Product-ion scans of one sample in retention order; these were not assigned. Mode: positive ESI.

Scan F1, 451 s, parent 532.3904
-----
532.385 <87>
526.949 <34>
406.013 <30>
227.199 <41>
201.920 <32>
201.068 <30>
135.002 <50>
105.000 <105>
74.097 <999>
73.029 <39>
57.070 <127>
52.060 <29>
-----

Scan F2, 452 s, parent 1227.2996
-----
1227.297 <999>
818.529 <30>
562.836 <32>
331.772 <30>
219.042 <125>
219.014 <125>
-----

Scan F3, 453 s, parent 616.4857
-----
543.392 <57>
487.335 <186>
431.271 <584>
378.147 <42>
375.207 <231>
319.144 <122>
300.809 <37>
218.920 <43>
216.923 <43>
161.159 <34>
90.977 <55>
82.945 <45>
80.948 <72>
74.097 <999>
57.070 <131>
-----

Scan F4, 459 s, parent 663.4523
-----
607.391 <76>
551.327 <360>
495.265 <999>
439.202 <718>
383.140 <571>
327.077 <441>
307.109 <18>
303.320 <11>
251.047 <32>
147.117 <26>
137.064 <16>
136.062 <194>
91.054 <10>
57.070 <265>
55.031 <18>
55.028 <29>
-----

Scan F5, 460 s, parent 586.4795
-----
586.480 <999>
400.234 <55>
334.198 <52>
303.324 <81>
85.012 <47>
74.097 <54>
-----

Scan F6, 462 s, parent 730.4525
-----
279.180 <44>
279.144 <13>
253.128 <13>
218.045 <39>
133.065 <33>
119.086 <854>
91.054 <26>
74.097 <999>
57.071 <128>
-----

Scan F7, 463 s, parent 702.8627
-----
686.622 <35>
362.927 <51>
303.317 <81>
239.236 <37>
226.951 <999>
158.964 <602>
119.085 <35>
90.977 <650>
89.060 <39>
74.097 <35>
-----

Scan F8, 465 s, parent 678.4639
-----
605.376 <52>
549.306 <64>
493.251 <79>
437.186 <63>
397.123 <29>
389.215 <31>
381.122 <42>
317.941 <29>
303.333 <126>
283.262 <31>
135.003 <65>
89.060 <38>
86.902 <30>
74.097 <999>
66.946 <28>
57.071 <161>
-----

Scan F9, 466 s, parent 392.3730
-----
347.748 <53>
318.808 <61>
224.898 <142>
223.044 <67>
129.987 <74>
104.999 <51>
74.097 <999>
62.982 <58>
57.070 <115>
52.996 <50>
-----

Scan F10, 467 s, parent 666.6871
-----
595.870 <59>
574.155 <42>
475.897 <44>
327.337 <133>
311.294 <775>
310.310 <999>
309.324 <290>
303.340 <73>
226.951 <96>
217.769 <499>
214.888 <45>
158.963 <72>
90.977 <84>
74.097 <274>
57.070 <74>
-----

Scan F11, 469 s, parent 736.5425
-----
607.391 <33>
551.329 <61>
495.265 <105>
439.201 <63>
383.139 <46>
327.079 <28>
224.209 <15>
74.097 <999>
57.071 <131>
-----

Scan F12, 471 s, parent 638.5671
-----
327.336 <14>
311.294 <165>
310.311 <60>
309.326 <14>
303.327 <18>
299.306 <22>
283.295 <14>
283.263 <184>
282.278 <57>
281.295 <15>
85.101 <10>
74.097 <999>
71.086 <13>
69.070 <11>
57.071 <123>
-----

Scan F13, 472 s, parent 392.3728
-----
303.333 <91>
146.951 <48>
74.097 <999>
65.089 <45>
57.070 <115>
-----

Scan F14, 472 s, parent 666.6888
-----
610.720 <26>
593.596 <62>
509.397 <21>
327.336 <223>
311.294 <389>
310.310 <999>
310.269 <33>
309.326 <250>
303.323 <38>
277.937 <19>
269.265 <23>
226.949 <34>
158.963 <31>
90.977 <40>
74.097 <237>
62.010 <18>
57.070 <67>
-----

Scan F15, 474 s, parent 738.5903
-----
722.209 <38>
603.527 <31>
591.953 <29>
500.393 <31>
339.285 <34>
303.346 <40>
303.307 <46>
236.149 <102>
118.050 <999>
97.102 <40>
95.086 <32>
83.086 <29>
81.071 <29>
75.100 <36>
74.097 <325>
72.045 <365>
62.061 <99>
57.070 <58>
-----

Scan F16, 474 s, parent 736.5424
-----
721.791 <15>
607.390 <40>
551.329 <52>
495.266 <120>
439.204 <60>
383.138 <49>
327.077 <17>
303.327 <45>
226.950 <11>
74.097 <999>
57.071 <130>
-----

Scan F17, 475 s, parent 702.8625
-----
588.204 <35>
488.527 <35>
388.259 <38>
362.926 <67>
335.772 <38>
226.951 <999>
224.904 <56>
224.882 <55>
218.752 <36>
158.964 <689>
90.977 <730>
74.097 <53>
-----

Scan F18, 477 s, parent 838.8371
-----
465.466 <53>
430.915 <67>
362.925 <123>
226.951 <999>
224.893 <145>
204.150 <54>
158.964 <539>
94.947 <59>
90.977 <579>
74.097 <510>
-----

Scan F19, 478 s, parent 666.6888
-----
593.594 <37>
364.145 <17>
327.336 <194>
311.294 <248>
310.310 <999>
310.268 <28>
310.250 <19>
309.326 <253>
226.950 <22>
220.245 <80>
158.964 <18>
90.977 <33>
85.101 <16>
74.097 <195>
71.086 <16>
69.071 <15>
61.077 <16>
57.070 <43>
-----

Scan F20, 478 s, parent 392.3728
-----
389.226 <56>
303.321 <64>
281.225 <55>
219.036 <241>
219.009 <279>
129.988 <68>
74.097 <999>
57.070 <94>
56.956 <53>
-----

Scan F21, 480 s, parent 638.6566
-----
565.566 <109>
327.336 <222>
311.294 <291>
311.256 <26>
310.310 <999>
309.327 <239>
303.342 <25>
303.307 <25>
299.305 <247>
283.263 <293>
282.315 <35>
282.279 <982>
281.295 <257>
95.086 <22>
74.097 <420>
71.086 <30>
61.077 <23>
57.070 <66>
-----

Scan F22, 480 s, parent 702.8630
-----
403.677 <29>
362.925 <52>
226.951 <999>
224.881 <61>
164.911 <32>
158.964 <582>
107.934 <27>
90.977 <654>
89.060 <38>
74.097 <41>
70.963 <36>
59.050 <38>
-----

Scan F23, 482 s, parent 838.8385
-----
770.540 <39>
506.477 <27>
430.912 <67>
401.657 <29>
362.927 <168>
319.927 <28>
303.329 <42>
294.939 <60>
226.951 <999>
217.963 <105>
217.936 <207>
165.962 <26>
158.964 <490>
90.977 <530>
74.097 <48>
59.050 <51>
-----

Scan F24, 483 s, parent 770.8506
-----
467.901 <12>
467.140 <12>
430.910 <15>
362.927 <93>
303.345 <19>
303.312 <15>
294.937 <27>
226.951 <999>
226.914 <17>
217.831 <160>
158.964 <587>
132.102 <19>
105.111 <21>
104.107 <97>
90.977 <656>
89.060 <13>
73.029 <15>
59.050 <22>
-----

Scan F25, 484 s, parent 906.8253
-----
770.552 <11>
430.914 <86>
362.926 <194>
299.060 <11>
294.939 <41>
226.951 <999>
158.964 <507>
91.057 <14>
90.977 <440>
-----

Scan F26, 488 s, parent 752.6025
-----
707.317 <53>
437.932 <46>
391.209 <49>
303.338 <58>
258.844 <51>
219.094 <288>
219.067 <146>
139.065 <53>
121.100 <48>
118.050 <999>
72.045 <330>
62.061 <62>
53.968 <41>
-----

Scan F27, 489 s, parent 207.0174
-----
207.017 <12>
184.001 <126>
166.097 <11>
165.991 <32>
165.113 <52>
156.991 <70>
148.087 <18>
142.975 <21>
138.980 <13>
133.975 <524>
124.087 <21>
116.972 <91>
115.964 <999>
102.957 <18>
84.946 <17>
83.061 <14>
74.939 <10>
-----

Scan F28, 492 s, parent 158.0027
-----
148.018 <59>
134.972 <103>
133.975 <17>
130.008 <16>
125.003 <999>
116.962 <65>
115.964 <22>
113.060 <47>
112.076 <13>
106.992 <231>
97.008 <342>
95.050 <17>
93.946 <33>
84.960 <12>
78.997 <92>
75.936 <68>
74.938 <25>
72.081 <55>
-----

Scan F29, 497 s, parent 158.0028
-----
148.018 <53>
134.972 <15>
130.008 <12>
125.003 <999>
120.023 <17>
116.961 <13>
113.060 <18>
106.992 <232>
97.008 <367>
78.997 <89>
75.936 <10>
72.081 <22>
-----

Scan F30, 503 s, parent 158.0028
-----
148.018 <48>
130.008 <13>
125.003 <999>
120.024 <15>
113.059 <14>
106.992 <221>
97.008 <356>
78.998 <85>
72.081 <17>
-----

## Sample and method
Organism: Bacillus subtilis
Instrument: Q Exactive HF
Preparation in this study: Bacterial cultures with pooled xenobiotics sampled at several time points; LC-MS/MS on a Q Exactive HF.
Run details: time: time point 0; method: Q Exactive HF
Title: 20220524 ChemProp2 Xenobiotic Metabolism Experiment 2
